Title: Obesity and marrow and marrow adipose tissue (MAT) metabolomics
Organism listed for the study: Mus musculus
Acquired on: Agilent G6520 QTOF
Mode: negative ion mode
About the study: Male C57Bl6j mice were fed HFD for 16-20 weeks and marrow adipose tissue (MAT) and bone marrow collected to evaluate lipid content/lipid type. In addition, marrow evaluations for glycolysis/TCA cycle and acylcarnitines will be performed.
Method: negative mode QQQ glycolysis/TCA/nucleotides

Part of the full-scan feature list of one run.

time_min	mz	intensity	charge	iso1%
7.45	1068.233	1.1e3	-	-
7.46	168.077	7.9e2	-	-
7.48	810.400	9.5e2	-	-
7.48	812.398	8.7e2	-	-
7.48	214.837	8.1e2	-	-
7.50	508.290	1.1e3	-	-
7.51	511.291	9.1e2	-	-
7.53	539.250	3.1e3	-	-
7.53	627.373	2.0e3	-	-
7.53	199.071	1.6e3	-	-
7.53	563.768	1.2e3	-	-
7.53	464.303	1.1e3	-	-
7.53	865.484	1.1e3	-	-
7.53	503.812	1.0e3	-	-
7.53	863.492	9.7e2	-	-
7.53	621.725	9.2e2	-	-
7.53	861.497	8.6e2	-	-
7.53	261.056	8.4e2	-	-
7.53	739.640	8.1e2	-	-
7.55	131.047	3.2e3	-	-
7.55	666.358	2.8e3	-	-
7.55	279.068	2.4e3	-	-
7.55	250.834	2.4e3	-	-
7.55	322.857	2.1e3	-	-
7.55	248.836	2.0e3	-	-
7.55	160.061	1.7e3	-	-
7.55	114.024	1.2e3	-	-
7.55	288.987	1.1e3	-	-
7.56	115.023	2.9e3	-	-
7.56	318.953	2.8e3	-	-
7.56	376.911	2.6e3	-	-
7.56	374.914	2.4e3	-	-
7.56	260.995	2.4e3	-	-
7.56	149.041	2.0e3	-	-
7.56	284.883	1.9e3	-	-
7.56	204.942	1.9e3	-	-
7.56	218.103	1.5e3	-	-
7.56	161.995	1.5e3	-	-
7.56	361.224	1.5e3	-	-
7.56	74.025	1.5e3	-	-
7.56	256.851	1.4e3	-	-
7.56	264.899	1.4e3	-	-
7.56	258.849	1.3e3	-	-
7.56	434.871	1.3e3	-	-
7.56	166.950	1.3e3	-	-
7.56	214.021	1.2e3	-	-
7.56	200.062	1.1e3	-	-
7.58	228.921	2.2e3	-	-
7.58	137.035	2.0e3	-	-
7.58	283.040	2.0e3	-	-
7.58	282.976	1.8e3	-	-
7.58	482.876	1.7e3	-	-
7.58	368.871	1.5e3	-	-
7.58	108.989	1.5e3	-	-
7.58	231.055	1.4e3	-	-
7.58	144.967	1.1e3	-	-
7.58	87.009	1.1e3	-	-
7.60	250.968	3.1e3	-	-
7.60	111.007	2.9e3	-	-
7.60	266.075	2.7e3	-	-
7.60	208.958	2.3e3	-	-
7.60	160.999	2.2e3	-	-
7.60	417.035	2.0e3	-	-
7.60	274.928	1.7e3	-	-
7.60	253.030	1.4e3	-	-
7.60	332.888	1.4e3	-	-
7.60	592.889	1.2e3	-	-
7.61	440.997	2.4e3	-	-
7.61	357.015	2.4e3	-	-
7.61	416.950	2.3e3	-	-
7.61	334.950	1.8e3	-	-
7.61	233.002	1.7e3	-	-
7.61	332.971	1.5e3	-	-
7.61	414.972	1.5e3	-	-
7.61	438.933	1.4e3	-	-
7.61	968.710	8.3e2	-	-
7.63	187.992	2.5e3	-	-
7.63	117.055	1.6e3	-	-
7.63	613.356	1.3e3	-	-
7.63	496.892	1.1e3	-	-
7.65	176.044	2.5e3	-	-
7.65	305.079	1.9e3	-	-
7.65	667.362	1.4e3	-	-
7.65	279.061	1.3e3	-	-
7.65	133.051	1.2e3	-	-
7.66	232.021	1.6e3	-	-
7.66	552.861	1.1e3	-	-
7.68	522.998	1.4e3	-	-
7.68	650.862	9.8e2	-	-
7.70	585.343	1.4e3	-	-
7.70	258.049	1.0e3	-	-
7.70	936.681	9.6e2	-	-
7.70	200.890	8.2e2	-	-
7.70	800.780	7.9e2	-	-
7.71	864.704	1.1e3	-	-
7.71	435.949	1.0e3	-	-
7.71	824.730	9.7e2	-	-
7.71	258.846	8.7e2	-	-
7.73	411.987	1.7e3	-	-
7.73	517.948	9.9e2	-	-
